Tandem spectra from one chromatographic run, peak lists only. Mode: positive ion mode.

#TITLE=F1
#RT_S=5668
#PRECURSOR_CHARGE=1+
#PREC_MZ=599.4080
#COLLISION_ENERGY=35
m/e | Abund
581.522 | 1.00
507.401 | 0.51
582.495 | 0.43
221.173 | 0.21
391.355 | 0.14
563.527 | 0.12
508.534 | 0.12
419.447 | 0.08
377.357 | 0.08
564.504 | 0.07
527.511 | 0.07
209.223 | 0.07
287.166 | 0.06
489.318 | 0.06

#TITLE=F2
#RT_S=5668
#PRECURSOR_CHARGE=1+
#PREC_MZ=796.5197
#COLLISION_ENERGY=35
m/e | Abund
505.362 | 1.00
779.965 | 0.45
533.316 | 0.38
779.289 | 0.35
737.732 | 0.26
585.198 | 0.25
732.815 | 0.24
633.481 | 0.23
751.600 | 0.22
503.314 | 0.20
722.817 | 0.19
695.321 | 0.17
511.486 | 0.15
529.576 | 0.15

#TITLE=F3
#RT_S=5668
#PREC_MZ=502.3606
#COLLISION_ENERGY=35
m/e | Abund
409.402 | 1.00
483.417 | 0.82
484.556 | 0.79
410.439 | 0.60
391.395 | 0.42
195.153 | 0.37
427.448 | 0.26
392.429 | 0.21
428.426 | 0.19
445.516 | 0.17
159.036 | 0.17
465.361 | 0.15
269.212 | 0.14
215.237 | 0.13

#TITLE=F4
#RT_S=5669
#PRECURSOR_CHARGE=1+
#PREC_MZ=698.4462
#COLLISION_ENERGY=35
m/e | Abund
501.450 | 1.00
645.498 | 0.54
663.229 | 0.33
679.870 | 0.23
483.354 | 0.14
269.198 | 0.08
614.468 | 0.07
627.584 | 0.07
564.806 | 0.07
409.372 | 0.07
680.738 | 0.05
333.210 | 0.05
311.168 | 0.05
260.195 | 0.05

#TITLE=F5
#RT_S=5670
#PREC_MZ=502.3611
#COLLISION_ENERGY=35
m/e | Abund
484.377 | 1.00
409.331 | 0.95
483.359 | 0.84
410.497 | 0.78
195.090 | 0.46
391.248 | 0.40
392.470 | 0.33
427.391 | 0.29
159.096 | 0.18
466.502 | 0.18
445.503 | 0.18
215.226 | 0.18
428.359 | 0.15
446.410 | 0.14

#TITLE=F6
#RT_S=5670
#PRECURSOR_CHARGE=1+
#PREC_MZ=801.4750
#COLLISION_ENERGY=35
m/e | Abund
491.330 | 1.00
551.410 | 0.55
333.222 | 0.30
731.631 | 0.11
783.594 | 0.09
492.410 | 0.07
507.403 | 0.06
782.664 | 0.04
688.869 | 0.04
757.559 | 0.03
535.513 | 0.03
639.537 | 0.03
743.760 | 0.03
764.885 | 0.02

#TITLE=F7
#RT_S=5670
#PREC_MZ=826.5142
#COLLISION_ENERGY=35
m/e | Abund
661.598 | 1.00
467.418 | 0.73
629.417 | 0.70
807.619 | 0.67
611.533 | 0.67
662.564 | 0.65
514.463 | 0.57
635.669 | 0.53
455.449 | 0.53
664.636 | 0.51
516.971 | 0.49
646.364 | 0.48
509.187 | 0.46
737.358 | 0.45

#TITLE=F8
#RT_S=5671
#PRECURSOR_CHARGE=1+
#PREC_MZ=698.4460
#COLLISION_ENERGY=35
m/e | Abund
501.486 | 1.00
645.420 | 0.53
483.509 | 0.08
679.642 | 0.08
663.462 | 0.06
662.758 | 0.06
307.127 | 0.04
566.317 | 0.03
666.552 | 0.03
680.601 | 0.03
613.480 | 0.03
409.319 | 0.03
430.070 | 0.02
587.610 | 0.02

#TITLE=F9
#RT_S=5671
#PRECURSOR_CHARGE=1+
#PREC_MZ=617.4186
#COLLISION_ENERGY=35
m/e | Abund
599.492 | 1.00
598.489 | 0.38
431.370 | 0.20
559.673 | 0.14
581.510 | 0.11
221.146 | 0.10
525.411 | 0.09
233.155 | 0.09
519.315 | 0.08
286.926 | 0.08
338.987 | 0.07
225.182 | 0.07
515.056 | 0.07
331.332 | 0.07

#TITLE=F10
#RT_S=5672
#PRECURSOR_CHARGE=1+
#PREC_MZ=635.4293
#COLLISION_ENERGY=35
m/e | Abund
617.473 | 1.00
616.688 | 0.78
618.389 | 0.23
591.684 | 0.14
501.600 | 0.11
337.066 | 0.10
603.698 | 0.10
291.201 | 0.10
574.997 | 0.10
577.691 | 0.10
415.337 | 0.09
495.099 | 0.08
466.778 | 0.07
599.386 | 0.07

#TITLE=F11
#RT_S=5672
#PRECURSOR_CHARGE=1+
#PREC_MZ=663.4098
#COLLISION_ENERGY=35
m/e | Abund
608.372 | 1.00
646.519 | 0.74
552.400 | 0.36
607.732 | 0.35
647.483 | 0.33
609.532 | 0.29
606.939 | 0.21
501.586 | 0.18
590.974 | 0.17
551.443 | 0.16
493.354 | 0.15
496.363 | 0.14
605.286 | 0.12
469.205 | 0.12

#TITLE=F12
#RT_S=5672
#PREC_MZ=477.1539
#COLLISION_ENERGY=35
m/e | Abund
449.210 | 1.00
287.199 | 0.45
163.064 | 0.41
299.152 | 0.25
459.319 | 0.21
393.242 | 0.20
315.220 | 0.19
191.095 | 0.15
458.486 | 0.14
392.207 | 0.13
173.030 | 0.10
215.080 | 0.10
245.140 | 0.08
217.154 | 0.07

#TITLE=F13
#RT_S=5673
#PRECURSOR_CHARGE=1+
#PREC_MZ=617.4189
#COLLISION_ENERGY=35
m/e | Abund
599.626 | 1.00
598.721 | 0.39
431.434 | 0.21
559.533 | 0.17
235.248 | 0.12
570.956 | 0.11
389.226 | 0.09
557.463 | 0.09
580.824 | 0.09
393.275 | 0.09
525.490 | 0.09
581.454 | 0.09
524.431 | 0.09
225.212 | 0.09

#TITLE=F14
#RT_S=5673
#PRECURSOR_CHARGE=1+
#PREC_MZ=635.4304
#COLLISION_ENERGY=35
m/e | Abund
617.504 | 1.00
616.689 | 0.82
618.504 | 0.15
501.400 | 0.14
577.612 | 0.12
536.487 | 0.11
574.863 | 0.08
598.274 | 0.08
599.548 | 0.07
221.161 | 0.07
529.365 | 0.07
455.081 | 0.07
299.036 | 0.06
420.249 | 0.05

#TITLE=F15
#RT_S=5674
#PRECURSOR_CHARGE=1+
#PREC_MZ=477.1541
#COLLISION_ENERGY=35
m/e | Abund
449.202 | 1.00
287.170 | 0.56
163.090 | 0.40
299.125 | 0.28
393.159 | 0.21
459.343 | 0.20
191.137 | 0.17
315.206 | 0.16
215.040 | 0.10
173.063 | 0.09
392.161 | 0.09
217.037 | 0.08
431.287 | 0.07
245.116 | 0.06

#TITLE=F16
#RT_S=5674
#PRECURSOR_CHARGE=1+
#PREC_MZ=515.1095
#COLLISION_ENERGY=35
m/e | Abund
497.402 | 1.00
496.430 | 0.88
430.497 | 0.26
483.213 | 0.23
447.254 | 0.22
427.357 | 0.20
365.372 | 0.18
441.371 | 0.17
335.317 | 0.17
399.375 | 0.17
431.386 | 0.16
383.417 | 0.15
455.432 | 0.14
194.220 | 0.13

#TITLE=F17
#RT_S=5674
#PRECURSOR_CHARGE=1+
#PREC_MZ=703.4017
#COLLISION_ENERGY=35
m/e | Abund
492.364 | 1.00
491.394 | 0.47
454.303 | 0.24
493.339 | 0.18
453.300 | 0.15
686.476 | 0.14
687.497 | 0.05
455.367 | 0.04
501.407 | 0.04

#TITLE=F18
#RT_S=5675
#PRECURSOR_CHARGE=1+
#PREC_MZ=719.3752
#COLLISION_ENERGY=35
m/e | Abund
507.352 | 1.00
469.321 | 0.41
700.539 | 0.26
701.538 | 0.18
405.328 | 0.15
505.460 | 0.12
682.764 | 0.08
659.430 | 0.08
510.783 | 0.07
491.335 | 0.07
445.509 | 0.07
361.266 | 0.07
621.698 | 0.06
360.219 | 0.06

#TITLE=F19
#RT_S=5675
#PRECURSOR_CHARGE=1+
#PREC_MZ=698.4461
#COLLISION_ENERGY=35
m/e | Abund
501.458 | 1.00
645.398 | 0.43
502.422 | 0.23
681.546 | 0.19
663.253 | 0.16
646.515 | 0.15
389.343 | 0.08
491.527 | 0.07
373.188 | 0.06
680.427 | 0.06
638.298 | 0.06
415.462 | 0.05
655.429 | 0.05
537.517 | 0.05

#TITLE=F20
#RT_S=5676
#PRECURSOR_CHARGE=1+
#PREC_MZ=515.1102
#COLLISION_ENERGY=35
m/e | Abund
497.480 | 1.00
496.680 | 0.96
441.481 | 0.48
431.263 | 0.37
469.455 | 0.37
495.686 | 0.34
471.284 | 0.27
259.204 | 0.27
427.441 | 0.25
335.184 | 0.24
333.195 | 0.23
454.090 | 0.22
500.596 | 0.21
324.210 | 0.21

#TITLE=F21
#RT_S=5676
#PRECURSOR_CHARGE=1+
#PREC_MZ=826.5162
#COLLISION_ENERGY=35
m/e | Abund
661.741 | 1.00
467.498 | 0.98
513.373 | 0.48
807.522 | 0.47
335.160 | 0.45
646.701 | 0.45
808.503 | 0.41
443.672 | 0.33
809.898 | 0.32
783.689 | 0.31
511.713 | 0.30
751.480 | 0.30
623.345 | 0.28
457.362 | 0.28

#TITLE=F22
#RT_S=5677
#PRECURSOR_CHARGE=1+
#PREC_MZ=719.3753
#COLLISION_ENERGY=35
m/e | Abund
507.237 | 1.00
469.237 | 0.20
700.574 | 0.18
659.605 | 0.11
407.488 | 0.10
482.493 | 0.09
453.156 | 0.09
405.657 | 0.08
408.996 | 0.08
221.951 | 0.08
606.541 | 0.07
584.545 | 0.07
387.171 | 0.07
689.591 | 0.06

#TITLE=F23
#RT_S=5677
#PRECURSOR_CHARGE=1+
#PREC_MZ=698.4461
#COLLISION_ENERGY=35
m/e | Abund
501.456 | 1.00
645.456 | 0.40
502.479 | 0.18
663.127 | 0.14
646.353 | 0.13
680.470 | 0.09
681.485 | 0.08
483.377 | 0.05
627.563 | 0.05
663.869 | 0.04
527.243 | 0.03
575.427 | 0.03
391.373 | 0.03
637.282 | 0.02

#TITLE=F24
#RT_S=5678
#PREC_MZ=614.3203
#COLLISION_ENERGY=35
m/e | Abund
595.476 | 1.00
596.589 | 0.39
553.461 | 0.29
479.404 | 0.12
556.606 | 0.09
189.085 | 0.09
330.801 | 0.09
208.980 | 0.09
568.541 | 0.09
297.226 | 0.09
415.434 | 0.09
335.266 | 0.09
277.214 | 0.09
307.220 | 0.08

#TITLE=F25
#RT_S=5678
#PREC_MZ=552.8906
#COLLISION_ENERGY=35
m/e | Abund
535.208 | 1.00
534.253 | 0.94
507.366 | 0.65
495.558 | 0.43
492.471 | 0.27
493.359 | 0.27
364.253 | 0.24
516.405 | 0.23
464.558 | 0.20
517.321 | 0.19
465.457 | 0.19
286.227 | 0.18
297.736 | 0.18
251.144 | 0.18

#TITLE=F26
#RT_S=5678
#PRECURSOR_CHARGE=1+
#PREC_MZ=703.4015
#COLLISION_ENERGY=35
m/e | Abund
492.385 | 1.00
491.384 | 0.42
454.332 | 0.21
453.305 | 0.15
493.453 | 0.15
686.512 | 0.14
455.438 | 0.04
687.645 | 0.04
501.427 | 0.03

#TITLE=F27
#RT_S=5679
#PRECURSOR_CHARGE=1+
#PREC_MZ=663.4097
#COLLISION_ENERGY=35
m/e | Abund
607.452 | 1.00
645.507 | 0.82
551.393 | 0.67
501.437 | 0.41
627.383 | 0.27
519.385 | 0.26
309.347 | 0.19
413.465 | 0.17
267.010 | 0.17
411.181 | 0.14
339.268 | 0.13
307.298 | 0.13
269.208 | 0.12
609.731 | 0.10

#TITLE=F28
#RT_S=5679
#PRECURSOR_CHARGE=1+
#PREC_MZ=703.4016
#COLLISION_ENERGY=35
m/e | Abund
491.380 | 1.00
453.292 | 0.26

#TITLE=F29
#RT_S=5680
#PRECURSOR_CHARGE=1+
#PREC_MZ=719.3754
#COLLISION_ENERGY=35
m/e | Abund
507.294 | 1.00
469.248 | 0.26
701.632 | 0.25
508.337 | 0.25
585.492 | 0.05
451.173 | 0.05
547.776 | 0.05
575.418 | 0.03
702.582 | 0.03
408.930 | 0.03
325.017 | 0.03
688.792 | 0.03
544.582 | 0.03
619.136 | 0.03

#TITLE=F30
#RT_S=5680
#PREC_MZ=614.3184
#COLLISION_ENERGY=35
m/e | Abund
595.458 | 1.00
596.488 | 0.93
553.342 | 0.31
567.555 | 0.21
327.135 | 0.17
554.475 | 0.17
577.413 | 0.16
578.436 | 0.14
389.366 | 0.13
544.743 | 0.13
423.484 | 0.13
516.458 | 0.13
512.238 | 0.13
555.484 | 0.13

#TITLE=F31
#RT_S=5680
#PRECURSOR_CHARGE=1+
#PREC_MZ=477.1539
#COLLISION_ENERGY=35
m/e | Abund
449.238 | 1.00
450.234 | 0.85
163.032 | 0.83
287.134 | 0.73
299.192 | 0.41
459.232 | 0.40
393.167 | 0.33
191.076 | 0.30
288.145 | 0.25
315.196 | 0.23
460.328 | 0.21
392.136 | 0.20
217.067 | 0.13
215.153 | 0.13

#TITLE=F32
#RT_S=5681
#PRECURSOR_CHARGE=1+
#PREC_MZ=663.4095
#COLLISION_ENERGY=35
m/e | Abund
607.440 | 1.00
551.314 | 0.52
645.478 | 0.47
501.424 | 0.45
627.633 | 0.29
519.405 | 0.20
323.276 | 0.16
644.769 | 0.16
267.206 | 0.14
307.234 | 0.13
341.073 | 0.12
573.158 | 0.10
451.342 | 0.09
615.580 | 0.09

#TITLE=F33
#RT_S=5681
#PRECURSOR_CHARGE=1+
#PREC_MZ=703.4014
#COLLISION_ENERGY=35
m/e | Abund
491.377 | 1.00
453.306 | 0.27

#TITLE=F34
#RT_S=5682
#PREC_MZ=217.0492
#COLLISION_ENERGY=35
m/e | Abund
202.034 | 1.00
173.132 | 0.16
188.999 | 0.03
144.978 | 0.02
203.091 | 0.02

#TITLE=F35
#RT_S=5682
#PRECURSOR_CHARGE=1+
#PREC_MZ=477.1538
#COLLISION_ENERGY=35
m/e | Abund
449.213 | 1.00
287.161 | 0.67
163.028 | 0.67
450.231 | 0.62
299.168 | 0.34
393.174 | 0.31
459.269 | 0.30
315.174 | 0.25
288.237 | 0.19
191.057 | 0.18
392.207 | 0.16
394.232 | 0.14
215.117 | 0.12
173.100 | 0.12

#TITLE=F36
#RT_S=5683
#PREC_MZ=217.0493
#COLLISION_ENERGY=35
m/e | Abund
201.972 | 1.00
173.017 | 0.16
189.140 | 0.04
203.018 | 0.02

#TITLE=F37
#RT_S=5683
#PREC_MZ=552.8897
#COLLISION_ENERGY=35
m/e | Abund
535.424 | 1.00
534.418 | 0.93
496.326 | 0.54
516.872 | 0.41
506.233 | 0.36
485.677 | 0.32
495.276 | 0.31
503.214 | 0.29
509.261 | 0.27
198.993 | 0.22
381.309 | 0.21
507.307 | 0.20
469.502 | 0.20
491.442 | 0.20

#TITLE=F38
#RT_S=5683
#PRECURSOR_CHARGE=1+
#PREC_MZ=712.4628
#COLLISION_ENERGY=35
m/e | Abund
501.492 | 1.00
693.782 | 0.86
483.575 | 0.42
533.612 | 0.42
694.713 | 0.36
640.743 | 0.28
632.999 | 0.21
463.361 | 0.19
459.290 | 0.18
586.372 | 0.17
652.563 | 0.15
676.427 | 0.15
607.476 | 0.15
655.948 | 0.13

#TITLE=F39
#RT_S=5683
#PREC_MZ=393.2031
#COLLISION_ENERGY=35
m/e | Abund
375.287 | 1.00
378.311 | 0.70
365.217 | 0.55
215.154 | 0.23
226.144 | 0.16
203.122 | 0.15
162.981 | 0.15
352.320 | 0.14
333.096 | 0.14
335.203 | 0.13
173.110 | 0.11
361.229 | 0.11
191.137 | 0.10
155.013 | 0.10

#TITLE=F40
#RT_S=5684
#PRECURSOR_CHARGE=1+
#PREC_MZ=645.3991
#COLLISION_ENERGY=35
m/e | Abund
628.562 | 1.00
610.476 | 0.50
434.335 | 0.35
629.502 | 0.24
342.425 | 0.21
269.223 | 0.17
592.461 | 0.16
341.325 | 0.14
395.267 | 0.13
416.302 | 0.13
433.256 | 0.12
270.271 | 0.12
611.450 | 0.12
360.402 | 0.12

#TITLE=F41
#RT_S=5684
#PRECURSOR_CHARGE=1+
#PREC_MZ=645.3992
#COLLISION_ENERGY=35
m/e | Abund
627.465 | 1.00
609.555 | 0.56
433.427 | 0.41
341.258 | 0.34
359.253 | 0.28
415.324 | 0.25
269.121 | 0.22
395.332 | 0.22
339.193 | 0.19
323.313 | 0.15
501.507 | 0.14
591.495 | 0.11
307.298 | 0.11
553.375 | 0.10

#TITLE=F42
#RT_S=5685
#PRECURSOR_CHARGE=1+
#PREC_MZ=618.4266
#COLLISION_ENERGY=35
m/e | Abund
600.442 | 1.00
582.475 | 0.60
601.478 | 0.37
432.488 | 0.25
221.094 | 0.21
225.130 | 0.20
490.414 | 0.18
414.368 | 0.17
564.571 | 0.16
255.014 | 0.16
285.282 | 0.14
383.215 | 0.14
233.164 | 0.14
583.543 | 0.13

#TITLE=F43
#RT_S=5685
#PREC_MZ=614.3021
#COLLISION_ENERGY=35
m/e | Abund
595.471 | 1.00
596.477 | 0.61
567.585 | 0.41
553.525 | 0.32
569.381 | 0.30
359.078 | 0.18
597.298 | 0.17
288.962 | 0.17
441.093 | 0.15
521.417 | 0.15
323.348 | 0.14
479.323 | 0.13
457.323 | 0.13
293.169 | 0.12

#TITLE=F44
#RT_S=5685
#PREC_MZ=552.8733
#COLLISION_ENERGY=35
m/e | Abund
534.423 | 1.00
535.365 | 0.78
496.344 | 0.37
516.705 | 0.27
507.452 | 0.27
386.972 | 0.26
495.667 | 0.20
491.514 | 0.19
476.412 | 0.18
464.780 | 0.16
493.359 | 0.15
492.246 | 0.14
377.350 | 0.14
401.387 | 0.13

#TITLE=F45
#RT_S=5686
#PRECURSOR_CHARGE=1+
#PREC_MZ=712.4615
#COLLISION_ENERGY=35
m/e | Abund
501.456 | 1.00
693.823 | 0.22
538.506 | 0.16
694.653 | 0.15
543.379 | 0.14
498.788 | 0.13
600.514 | 0.13
557.308 | 0.12
614.700 | 0.12
548.350 | 0.10
470.778 | 0.10
269.264 | 0.10
370.406 | 0.10
584.801 | 0.09

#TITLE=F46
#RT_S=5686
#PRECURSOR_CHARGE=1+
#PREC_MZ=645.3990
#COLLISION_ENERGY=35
m/e | Abund
627.476 | 1.00
609.503 | 0.54
341.343 | 0.38
433.416 | 0.37
269.250 | 0.30
415.314 | 0.30
395.334 | 0.25
359.297 | 0.18
323.307 | 0.17
501.419 | 0.15
339.190 | 0.14
591.360 | 0.13
571.466 | 0.13
307.362 | 0.11

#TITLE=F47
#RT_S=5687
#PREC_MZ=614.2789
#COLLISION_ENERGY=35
m/e | Abund
595.456 | 1.00
596.477 | 0.32
567.750 | 0.20
553.518 | 0.20
577.360 | 0.18
568.653 | 0.14
539.402 | 0.12
425.351 | 0.11
307.161 | 0.10
569.722 | 0.10
597.222 | 0.10
327.805 | 0.09
535.370 | 0.08
333.246 | 0.08

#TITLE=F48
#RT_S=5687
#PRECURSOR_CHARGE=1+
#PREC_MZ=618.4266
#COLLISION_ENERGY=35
m/e | Abund
600.537 | 1.00
582.509 | 0.57
601.491 | 0.35
221.128 | 0.20
414.434 | 0.18
235.290 | 0.15
225.189 | 0.15
209.079 | 0.13
299.200 | 0.12
545.325 | 0.12
567.513 | 0.12
432.351 | 0.11
490.504 | 0.10
383.410 | 0.10

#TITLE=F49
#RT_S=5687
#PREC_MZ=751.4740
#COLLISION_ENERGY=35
m/e | Abund
733.056 | 1.00
733.734 | 0.99
417.222 | 0.37
498.598 | 0.36
701.313 | 0.33
677.551 | 0.29
680.687 | 0.27
577.561 | 0.25
614.889 | 0.25
657.577 | 0.24
599.516 | 0.24
325.170 | 0.22
449.318 | 0.22
465.776 | 0.22

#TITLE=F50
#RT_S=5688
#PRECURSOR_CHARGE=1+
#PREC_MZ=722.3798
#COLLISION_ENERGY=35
m/e | Abund
703.523 | 1.00
704.540 | 0.63
491.478 | 0.45
471.199 | 0.16
509.216 | 0.14
508.249 | 0.09
492.321 | 0.06
472.427 | 0.06
549.488 | 0.03
427.507 | 0.03
441.419 | 0.03
675.526 | 0.03
529.578 | 0.03
510.407 | 0.03

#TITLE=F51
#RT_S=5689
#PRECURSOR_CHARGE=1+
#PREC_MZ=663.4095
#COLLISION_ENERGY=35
m/e | Abund
607.602 | 1.00
646.575 | 0.46
645.488 | 0.45
608.493 | 0.44
551.291 | 0.33
552.407 | 0.26
606.795 | 0.26
501.565 | 0.22
502.481 | 0.20
604.621 | 0.13
391.163 | 0.12
267.149 | 0.11
399.409 | 0.10
628.512 | 0.10

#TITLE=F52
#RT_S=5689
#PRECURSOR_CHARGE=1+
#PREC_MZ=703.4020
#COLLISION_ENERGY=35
m/e | Abund
491.364 | 1.00
453.291 | 0.29
492.367 | 0.24
454.320 | 0.06
686.461 | 0.04

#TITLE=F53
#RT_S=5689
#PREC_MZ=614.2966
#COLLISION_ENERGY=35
m/e | Abund
595.412 | 1.00
596.504 | 0.54
553.391 | 0.27
567.478 | 0.27
569.058 | 0.20
582.111 | 0.19
441.528 | 0.14
555.563 | 0.14
429.705 | 0.11
483.452 | 0.11
570.150 | 0.10
597.432 | 0.08
443.404 | 0.08
463.298 | 0.08

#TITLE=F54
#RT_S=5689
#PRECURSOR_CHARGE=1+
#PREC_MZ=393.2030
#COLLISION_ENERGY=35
m/e | Abund
375.334 | 1.00
378.292 | 0.87
365.245 | 0.20
215.128 | 0.16
335.356 | 0.14
352.371 | 0.13
163.082 | 0.13
203.055 | 0.12
360.785 | 0.11
347.090 | 0.10
173.145 | 0.10
351.236 | 0.10
333.088 | 0.10
349.380 | 0.09

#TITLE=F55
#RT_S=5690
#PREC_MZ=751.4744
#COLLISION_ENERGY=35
m/e | Abund
733.408 | 1.00
426.439 | 0.48
691.713 | 0.42
652.650 | 0.39
589.517 | 0.35
704.923 | 0.33
732.547 | 0.32
665.289 | 0.31
721.646 | 0.30
533.628 | 0.29
570.298 | 0.27
663.576 | 0.25
650.927 | 0.24
519.731 | 0.24

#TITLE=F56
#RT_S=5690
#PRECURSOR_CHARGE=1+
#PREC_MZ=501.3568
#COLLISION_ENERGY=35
m/e | Abund
483.485 | 1.00
409.426 | 0.98
391.355 | 0.52
427.446 | 0.35
195.181 | 0.32
269.336 | 0.17
215.238 | 0.17
159.083 | 0.17
465.441 | 0.15
149.088 | 0.13
289.137 | 0.11
253.148 | 0.10
447.377 | 0.09
381.464 | 0.09

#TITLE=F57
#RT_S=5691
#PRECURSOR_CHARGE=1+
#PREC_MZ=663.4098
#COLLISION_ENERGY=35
m/e | Abund
607.417 | 1.00
646.427 | 0.98
608.510 | 0.94
502.559 | 0.70
551.461 | 0.55
645.515 | 0.48
552.137 | 0.30
519.296 | 0.30
413.000 | 0.23
501.407 | 0.22
627.684 | 0.21
495.221 | 0.16
269.291 | 0.15
522.277 | 0.12

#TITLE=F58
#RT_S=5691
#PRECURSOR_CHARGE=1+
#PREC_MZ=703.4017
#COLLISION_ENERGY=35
m/e | Abund
491.344 | 1.00
453.290 | 0.28
492.375 | 0.24
454.304 | 0.06
686.508 | 0.04

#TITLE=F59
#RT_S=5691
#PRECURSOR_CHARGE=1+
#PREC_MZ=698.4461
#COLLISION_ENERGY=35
m/e | Abund
683.703 | 1.00
682.468 | 0.93
501.437 | 0.74
502.378 | 0.67
545.430 | 0.44
681.295 | 0.43
561.604 | 0.43
331.264 | 0.41
629.669 | 0.37
335.216 | 0.37
639.772 | 0.37
571.650 | 0.33
573.730 | 0.31
587.983 | 0.30

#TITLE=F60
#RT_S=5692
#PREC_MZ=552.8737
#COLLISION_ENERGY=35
m/e | Abund
535.405 | 1.00
534.307 | 0.98
496.345 | 0.34
517.324 | 0.23
507.524 | 0.23
503.337 | 0.20
485.124 | 0.19
323.249 | 0.19
465.155 | 0.18
516.210 | 0.18
495.495 | 0.18
253.215 | 0.16
489.083 | 0.16
509.693 | 0.15

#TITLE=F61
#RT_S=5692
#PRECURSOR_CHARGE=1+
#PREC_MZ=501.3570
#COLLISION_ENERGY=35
m/e | Abund
483.406 | 1.00
409.448 | 0.90
391.370 | 0.33
427.445 | 0.30
195.047 | 0.27
215.204 | 0.17
445.517 | 0.17
159.153 | 0.16
149.169 | 0.15
465.397 | 0.15
269.281 | 0.12
325.289 | 0.10
213.224 | 0.09
289.252 | 0.08

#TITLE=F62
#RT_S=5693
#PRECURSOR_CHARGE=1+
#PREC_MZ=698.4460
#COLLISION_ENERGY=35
m/e | Abund
682.627 | 1.00
502.470 | 0.95
389.339 | 0.81
681.588 | 0.75
587.479 | 0.69
646.454 | 0.64
405.240 | 0.57
487.385 | 0.51
334.183 | 0.50
541.844 | 0.45
451.507 | 0.43
589.806 | 0.37
656.750 | 0.36
573.914 | 0.33

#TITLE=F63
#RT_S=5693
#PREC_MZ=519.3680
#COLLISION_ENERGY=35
m/e | Abund
501.570 | 1.00
500.718 | 0.25
271.040 | 0.14
281.096 | 0.08
445.412 | 0.08
483.431 | 0.07
409.468 | 0.07
427.491 | 0.05
431.199 | 0.04
433.229 | 0.04
460.544 | 0.04
459.555 | 0.04
461.383 | 0.04
391.454 | 0.03

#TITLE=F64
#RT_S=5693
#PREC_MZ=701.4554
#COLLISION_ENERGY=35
m/e | Abund
575.231 | 1.00
469.303 | 0.95
682.467 | 0.65
589.432 | 0.61
488.569 | 0.53
391.385 | 0.48
571.704 | 0.43
683.524 | 0.42
543.328 | 0.40
250.983 | 0.40
643.673 | 0.35
657.433 | 0.28
335.349 | 0.26
476.350 | 0.24

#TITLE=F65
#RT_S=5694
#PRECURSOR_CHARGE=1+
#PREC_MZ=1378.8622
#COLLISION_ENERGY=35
m/e | Abund
1318.052 | 1.00
1280.206 | 0.88
1359.808 | 0.66
1117.824 | 0.49
1163.603 | 0.42
1180.535 | 0.30
1146.002 | 0.27
578.494 | 0.15

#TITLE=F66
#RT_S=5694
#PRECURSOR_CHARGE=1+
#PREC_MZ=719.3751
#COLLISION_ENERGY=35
m/e | Abund
703.487 | 1.00
508.266 | 0.40
507.175 | 0.17
491.460 | 0.17
509.220 | 0.17
702.515 | 0.11
471.362 | 0.10
469.298 | 0.10
470.318 | 0.10
675.643 | 0.04
425.127 | 0.04
662.659 | 0.03
674.708 | 0.03
685.035 | 0.03

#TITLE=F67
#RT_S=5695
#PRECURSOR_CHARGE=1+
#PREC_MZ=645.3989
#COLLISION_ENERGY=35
m/e | Abund
627.471 | 1.00
609.493 | 0.61
433.287 | 0.51
341.124 | 0.43
395.224 | 0.42
628.466 | 0.41
415.253 | 0.30
269.127 | 0.29
323.288 | 0.24
359.295 | 0.23
339.317 | 0.19
610.523 | 0.19
501.376 | 0.16
307.299 | 0.11

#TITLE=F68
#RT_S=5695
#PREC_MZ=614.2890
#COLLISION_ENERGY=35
m/e | Abund
595.384 | 1.00
596.415 | 0.45
553.197 | 0.33
581.108 | 0.22
597.362 | 0.22
415.506 | 0.11
353.122 | 0.11
578.884 | 0.10
571.409 | 0.10
429.512 | 0.10
431.031 | 0.10
568.629 | 0.09
578.254 | 0.09
554.466 | 0.08

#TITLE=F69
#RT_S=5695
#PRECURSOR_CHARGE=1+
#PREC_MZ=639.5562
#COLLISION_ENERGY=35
m/e | Abund
621.375 | 1.00
553.430 | 0.40
389.373 | 0.40
611.472 | 0.21
371.354 | 0.21
595.403 | 0.18
387.127 | 0.16
581.492 | 0.15
369.425 | 0.14
407.157 | 0.14
513.397 | 0.13
622.393 | 0.11
406.450 | 0.11
579.470 | 0.10

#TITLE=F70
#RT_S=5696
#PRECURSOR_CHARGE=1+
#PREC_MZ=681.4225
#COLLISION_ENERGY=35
m/e | Abund
301.116 | 1.00
549.236 | 0.81
663.002 | 0.33
595.189 | 0.24
663.831 | 0.15
607.627 | 0.15
631.243 | 0.11
463.203 | 0.09
286.009 | 0.09
465.215 | 0.08
343.320 | 0.08
521.651 | 0.07
537.388 | 0.07
645.674 | 0.07

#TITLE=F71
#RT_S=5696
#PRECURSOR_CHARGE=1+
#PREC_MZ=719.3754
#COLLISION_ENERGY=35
m/e | Abund
703.469 | 1.00
508.270 | 0.54
491.318 | 0.44
507.219 | 0.27
470.373 | 0.18
702.497 | 0.18
471.329 | 0.16
509.262 | 0.15
469.334 | 0.12
675.671 | 0.06
663.583 | 0.05
674.912 | 0.04
435.692 | 0.04
411.251 | 0.03

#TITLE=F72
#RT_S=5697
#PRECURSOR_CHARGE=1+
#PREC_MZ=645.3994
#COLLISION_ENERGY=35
m/e | Abund
627.481 | 1.00
433.326 | 0.57
609.493 | 0.48
628.514 | 0.41
341.180 | 0.37
395.276 | 0.28
415.295 | 0.25
610.417 | 0.24
359.205 | 0.21
269.193 | 0.21
501.508 | 0.21
339.186 | 0.19
323.239 | 0.18
307.257 | 0.16

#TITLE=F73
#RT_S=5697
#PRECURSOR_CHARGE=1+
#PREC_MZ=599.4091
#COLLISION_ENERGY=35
m/e | Abund
581.294 | 1.00
507.406 | 0.42
221.143 | 0.21
419.429 | 0.16
391.269 | 0.15
563.589 | 0.10
431.371 | 0.08
543.471 | 0.08
235.249 | 0.08
541.241 | 0.08
277.120 | 0.07
365.359 | 0.07
237.185 | 0.07
553.437 | 0.07

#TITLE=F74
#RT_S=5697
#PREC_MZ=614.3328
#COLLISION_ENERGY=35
m/e | Abund
595.443 | 1.00
596.481 | 0.95
554.461 | 0.30
553.461 | 0.27
597.477 | 0.22
536.784 | 0.17
567.535 | 0.14
339.297 | 0.14
570.473 | 0.12
263.104 | 0.12
425.761 | 0.11
578.686 | 0.11
525.545 | 0.11
522.437 | 0.11

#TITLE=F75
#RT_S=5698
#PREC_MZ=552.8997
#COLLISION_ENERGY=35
m/e | Abund
534.455 | 1.00
535.381 | 0.64
496.428 | 0.30
493.114 | 0.23
517.466 | 0.16
479.493 | 0.15
422.155 | 0.15
503.322 | 0.14
296.263 | 0.13
521.693 | 0.12
411.379 | 0.12
363.285 | 0.11
309.259 | 0.11
450.809 | 0.11

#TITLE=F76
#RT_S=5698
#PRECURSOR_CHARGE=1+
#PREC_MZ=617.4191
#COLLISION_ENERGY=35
m/e | Abund
599.474 | 1.00
600.532 | 0.28
431.397 | 0.17
581.524 | 0.12
391.265 | 0.09
559.492 | 0.08
499.447 | 0.08
225.186 | 0.07
409.412 | 0.07
582.426 | 0.07
427.288 | 0.06
525.664 | 0.05
235.256 | 0.05
377.356 | 0.05

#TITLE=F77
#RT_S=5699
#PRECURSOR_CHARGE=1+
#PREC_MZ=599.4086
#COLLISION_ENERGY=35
m/e | Abund
581.478 | 1.00
221.106 | 0.43
507.388 | 0.38
580.724 | 0.28
391.435 | 0.21
419.409 | 0.18
377.437 | 0.14
543.513 | 0.13
563.458 | 0.13
365.438 | 0.12
299.316 | 0.12
209.251 | 0.11
441.255 | 0.11
387.329 | 0.11

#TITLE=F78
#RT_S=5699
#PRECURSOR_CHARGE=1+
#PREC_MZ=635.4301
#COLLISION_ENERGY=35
m/e | Abund
618.451 | 1.00
617.602 | 0.66
619.426 | 0.14
577.506 | 0.14
535.700 | 0.13
591.659 | 0.12
575.478 | 0.12
600.379 | 0.11
379.333 | 0.09
561.747 | 0.09
308.904 | 0.09
582.198 | 0.08
297.258 | 0.07
576.609 | 0.07

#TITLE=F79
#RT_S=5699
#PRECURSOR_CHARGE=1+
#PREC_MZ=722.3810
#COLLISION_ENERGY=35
m/e | Abund
703.508 | 1.00
704.520 | 0.65
491.408 | 0.30
509.315 | 0.17
492.402 | 0.13
508.179 | 0.09
471.306 | 0.08
661.703 | 0.08
662.633 | 0.06
675.505 | 0.06
621.724 | 0.06
521.499 | 0.06
455.358 | 0.04
472.137 | 0.04

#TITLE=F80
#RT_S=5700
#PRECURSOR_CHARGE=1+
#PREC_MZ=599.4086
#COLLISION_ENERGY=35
m/e | Abund
581.500 | 1.00
507.406 | 0.57
582.499 | 0.41
221.148 | 0.37
391.398 | 0.24
563.637 | 0.19
508.478 | 0.14
299.287 | 0.12
419.420 | 0.12
275.268 | 0.12
441.384 | 0.09
377.333 | 0.09
365.275 | 0.09
233.130 | 0.09

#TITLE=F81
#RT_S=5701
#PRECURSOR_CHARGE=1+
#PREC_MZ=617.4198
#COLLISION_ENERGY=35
m/e | Abund
599.505 | 1.00
600.498 | 0.31
431.303 | 0.28
581.500 | 0.12
559.475 | 0.11
525.525 | 0.09
225.075 | 0.08
221.190 | 0.07
311.329 | 0.06
582.479 | 0.06
377.346 | 0.06
409.273 | 0.06
560.468 | 0.06
391.222 | 0.05

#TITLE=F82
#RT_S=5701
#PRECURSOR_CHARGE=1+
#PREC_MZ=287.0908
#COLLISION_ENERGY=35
m/e | Abund
202.970 | 1.00
201.006 | 0.03
215.050 | 0.02

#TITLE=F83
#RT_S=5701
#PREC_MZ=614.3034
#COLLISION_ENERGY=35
m/e | Abund
595.492 | 1.00
596.527 | 0.91
553.375 | 0.45
554.305 | 0.18
567.512 | 0.17
327.335 | 0.16
523.814 | 0.15
307.366 | 0.15
577.441 | 0.14
581.246 | 0.14
334.305 | 0.13
352.281 | 0.13
367.337 | 0.13
555.528 | 0.12

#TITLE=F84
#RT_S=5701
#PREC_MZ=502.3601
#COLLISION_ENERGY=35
m/e | Abund
409.336 | 1.00
483.409 | 0.96
410.380 | 0.74
484.414 | 0.73
391.384 | 0.47
392.416 | 0.37
195.096 | 0.36
427.378 | 0.35
149.058 | 0.28
428.425 | 0.26
269.114 | 0.22
159.170 | 0.20
445.482 | 0.19
215.215 | 0.18

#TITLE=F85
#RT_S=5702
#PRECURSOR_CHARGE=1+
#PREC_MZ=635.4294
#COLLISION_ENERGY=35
m/e | Abund
618.392 | 1.00
617.467 | 0.35
619.467 | 0.13
577.290 | 0.11
601.239 | 0.09
368.927 | 0.06
600.384 | 0.05
591.623 | 0.05
590.531 | 0.05
495.193 | 0.05
335.233 | 0.05
453.236 | 0.05
574.560 | 0.04
603.256 | 0.04

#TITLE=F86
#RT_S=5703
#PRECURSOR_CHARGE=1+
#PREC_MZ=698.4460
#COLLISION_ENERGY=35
m/e | Abund
501.428 | 1.00
645.390 | 0.28
680.679 | 0.20
662.878 | 0.17
483.481 | 0.11
499.899 | 0.08
497.913 | 0.08
613.552 | 0.07
600.543 | 0.07
679.582 | 0.07
666.649 | 0.07
663.512 | 0.06
608.190 | 0.06
479.579 | 0.06

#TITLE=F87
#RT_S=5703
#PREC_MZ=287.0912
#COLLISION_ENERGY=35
m/e | Abund
202.999 | 1.00
202.165 | 0.04
201.055 | 0.03

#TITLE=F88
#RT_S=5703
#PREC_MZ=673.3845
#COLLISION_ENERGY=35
m/e | Abund
615.480 | 1.00
567.422 | 0.43
655.502 | 0.29
654.762 | 0.27
581.448 | 0.24
587.305 | 0.16
629.305 | 0.15
614.295 | 0.13
293.095 | 0.10
545.575 | 0.09
640.873 | 0.08
626.652 | 0.07
613.013 | 0.07
312.963 | 0.06

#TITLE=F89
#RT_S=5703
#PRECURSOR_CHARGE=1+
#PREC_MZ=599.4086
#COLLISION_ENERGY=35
m/e | Abund
581.494 | 1.00
507.418 | 0.63
221.151 | 0.50
582.438 | 0.45
391.363 | 0.21
431.181 | 0.18
419.413 | 0.16
508.484 | 0.16
543.405 | 0.16
563.472 | 0.15
515.472 | 0.14
223.214 | 0.11
525.578 | 0.10
392.323 | 0.10

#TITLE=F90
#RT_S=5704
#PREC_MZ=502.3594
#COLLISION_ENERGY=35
m/e | Abund
484.458 | 1.00
410.300 | 0.65
483.426 | 0.64
409.428 | 0.52
195.160 | 0.42
392.360 | 0.38
159.087 | 0.26
427.415 | 0.23
391.457 | 0.23
428.464 | 0.21
149.107 | 0.18
269.252 | 0.15
446.392 | 0.14
466.433 | 0.14

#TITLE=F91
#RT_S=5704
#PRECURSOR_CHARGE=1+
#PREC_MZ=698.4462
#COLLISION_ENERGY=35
m/e | Abund
680.741 | 1.00
429.427 | 0.65
645.343 | 0.64
679.436 | 0.53
524.417 | 0.53
683.374 | 0.52
652.179 | 0.52
595.017 | 0.45
651.508 | 0.45
661.392 | 0.45
505.456 | 0.44
486.785 | 0.42
578.638 | 0.41
507.770 | 0.39

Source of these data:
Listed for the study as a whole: Petroselinum crispum, blank sample
Instrument: LTQ-FT (Thermo Fisher Scientific)
Sample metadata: cultivar: Paramount; organism: Petroselinum crispum; treatment: cultivation shelf grown
Title: LC-MS analysis of parsley
